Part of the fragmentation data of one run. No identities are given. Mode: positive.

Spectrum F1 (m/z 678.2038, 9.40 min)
strong (>30%): 331.093 348.121
medium (5-30%): 333.091 313.086 349.121 350.115 332.100 351.118
weak (<5%): 315.072 426.217 259.095

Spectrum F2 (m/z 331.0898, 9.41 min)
strong (>30%): 195.100 177.092 159.081 97.028 85.064 169.042 114.995 149.095
medium (5-30%): 131.084 185.097 133.099 259.095 213.093 231.099 201.031 267.082 105.068 147.081

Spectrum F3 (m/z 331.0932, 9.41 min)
strong (>30%): 195.101 177.091 159.081 97.029 85.066 149.096 169.040 131.085 114.994
medium (5-30%): 185.098 133.100 213.092 267.077 241.086 157.102 178.095 231.102 119.088

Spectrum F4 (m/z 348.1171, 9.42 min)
strong (>30%): 195.102 177.091 267.079 85.065
medium (5-30%): 159.079 196.102 169.041 201.032 149.096 259.097 313.080 269.077 241.086 185.096 131.093 231.100 97.030 83.047

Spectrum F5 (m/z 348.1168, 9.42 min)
strong (>30%): 195.102 177.093
medium (5-30%): 85.064 267.076 159.080 259.096 169.040 241.085 269.073 201.032 149.095 196.103 231.101 97.027 313.082 213.091 178.092 268.083

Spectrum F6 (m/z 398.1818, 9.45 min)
strong (>30%): 121.064 380.186
medium (5-30%): 260.130 177.093 381.191 85.063 149.096 159.078 148.076 122.066 232.131 195.104 199.110 381.249 150.095 214.126 217.119 105.069

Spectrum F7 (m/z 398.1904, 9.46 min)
strong (>30%): 121.063 380.187 260.128
medium (5-30%): 177.089 381.190 195.102 159.080 107.083 199.114 85.065 204.103 131.089 214.113 122.067 162.088 398.196 93.067 244.134

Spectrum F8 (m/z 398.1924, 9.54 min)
strong (>30%): 121.066 380.183 202.089
medium (5-30%): 362.172 228.104 398.191 334.176 381.194 286.143 159.081 177.089 131.086 363.175 199.078 199.114 242.121 282.149 283.158

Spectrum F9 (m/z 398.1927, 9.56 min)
strong (>30%): 121.065 380.187 202.087 228.101 362.175
medium (5-30%): 159.083 334.176 177.093 381.192 286.145 398.194 195.103 122.070 242.116 216.098 363.179 284.160 268.135

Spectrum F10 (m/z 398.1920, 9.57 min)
strong (>30%): 121.065 380.186 202.087 362.174
medium (5-30%): 228.101 159.081 381.191 286.144 334.176 398.194 122.066 177.091 241.105 204.104 283.160 216.107 363.179 160.085

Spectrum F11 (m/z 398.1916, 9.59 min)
strong (>30%): 121.065 380.187 202.087
medium (5-30%): 362.174 228.101 159.080 381.188 398.192 286.137 334.179 122.066 177.090 241.111 199.110 242.115 352.186 284.162 283.154

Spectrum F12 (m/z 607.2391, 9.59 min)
strong (>30%): 195.100
medium (5-30%): 177.090 85.064 277.099 159.081 279.121 553.186 331.109 571.228 355.135 259.096 291.115 296.131 319.111 81.071
weak (<5%): 245.111 261.109 323.116

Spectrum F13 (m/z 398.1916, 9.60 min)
strong (>30%): 121.064 380.184 202.086
medium (5-30%): 362.174 228.101 159.080 286.142 334.175 381.181 398.193 216.099 352.190 242.116 177.092 204.100 199.112 241.117 268.131

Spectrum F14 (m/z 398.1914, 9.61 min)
strong (>30%): 121.065 380.184 202.086
medium (5-30%): 362.176 228.103 398.196 159.081 204.100 381.190 286.145 334.180 177.092 363.175 122.070 131.085 195.101 283.159 171.119

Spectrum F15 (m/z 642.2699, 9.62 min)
strong (>30%): 195.104 589.228
medium (5-30%): 313.131 177.092 590.241 85.066 395.134 377.114 295.118 277.090 196.108 590.303 195.181 571.261 642.265 277.159 285.103 266.184

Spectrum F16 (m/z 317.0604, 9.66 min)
strong (>30%): 317.065 302.044
medium (5-30%): 303.051 285.035
weak (<5%): 273.039 229.039 274.064 153.017 159.121

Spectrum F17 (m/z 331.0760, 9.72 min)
strong (>30%): 153.019 243.064 215.070 149.024
medium (5-30%): 271.061 107.049 244.068 216.074 195.033 154.021 272.060
weak (<5%): 289.072 108.049 150.026 167.031 119.046 195.080 105.066

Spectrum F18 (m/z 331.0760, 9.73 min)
strong (>30%): 153.018 243.065 215.071 149.023 271.061
medium (5-30%): 107.049 244.069 216.075 289.072 154.022 195.029
weak (<5%): 272.063 150.028 119.047 167.033 155.018

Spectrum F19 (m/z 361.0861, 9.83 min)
strong (>30%): 153.018 273.075
medium (5-30%): 245.078 259.062 149.023 167.044 269.036 274.082 301.073 195.036 137.051 217.047 241.051 218.058 154.058 246.079 161.021 179.032

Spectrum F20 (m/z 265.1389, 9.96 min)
strong (>30%): 83.049
medium (5-30%): 167.067 79.054 125.060 121.064 93.069 84.052 107.048 149.061 81.069
weak (<5%): 168.066 111.049 95.088 137.093 67.052 185.146 165.093 91.053

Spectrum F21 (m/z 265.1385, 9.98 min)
strong (>30%): 83.049
medium (5-30%): 167.070 125.059 79.055 93.071 121.064
weak (<5%): 84.052 149.060 107.053 137.097 67.054 109.099 91.052 149.087 85.052 81.032 199.115 119.088

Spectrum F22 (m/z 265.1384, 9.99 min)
strong (>30%): 83.049
medium (5-30%): 167.071 125.060 121.065 79.053 93.071 149.057 84.057
weak (<5%): 107.047 67.053 109.102 137.098 119.087 91.053 77.039 168.068 81.067 168.092

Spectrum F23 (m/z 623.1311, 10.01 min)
strong (>30%): 269.043 241.047 431.074
medium (5-30%): 242.051 195.102 270.048 432.090 271.058 259.114 243.080 337.105 276.095 267.109

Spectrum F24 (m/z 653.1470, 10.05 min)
strong (>30%): 299.056 300.060
medium (5-30%): 271.057 461.085 301.062 299.144 272.065 361.195 163.039
weak (<5%): 153.015 462.105 195.107

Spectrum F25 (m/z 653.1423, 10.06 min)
strong (>30%): 299.054 300.065 271.059
medium (5-30%): 461.081 462.102 272.059 361.171 301.069
weak (<5%): 245.113 420.355 433.069

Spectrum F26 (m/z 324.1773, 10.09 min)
strong (>30%): 83.049
medium (5-30%): 247.133 149.096 84.052
weak (<5%): 248.136 201.126 229.123 111.044 150.099

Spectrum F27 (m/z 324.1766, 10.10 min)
strong (>30%): 83.049
medium (5-30%): 247.134 149.096 84.052
weak (<5%): 248.136 201.127 173.059

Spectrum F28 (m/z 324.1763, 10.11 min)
strong (>30%): 83.049
medium (5-30%): 247.133 149.096 84.051
weak (<5%): 248.137 229.125 201.130 150.101

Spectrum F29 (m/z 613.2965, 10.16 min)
strong (>30%): 247.134
medium (5-30%): 248.136 83.048 307.153
weak (<5%): 149.099

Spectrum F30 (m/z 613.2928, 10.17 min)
strong (>30%): 247.133
medium (5-30%): 248.137 83.049 307.152 149.093
weak (<5%): 249.134

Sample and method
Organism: Eremophila saligna
MS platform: micrOTOF-Q II
Setting: eremean
Phylogenetic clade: ag
Material: leaf extract
Data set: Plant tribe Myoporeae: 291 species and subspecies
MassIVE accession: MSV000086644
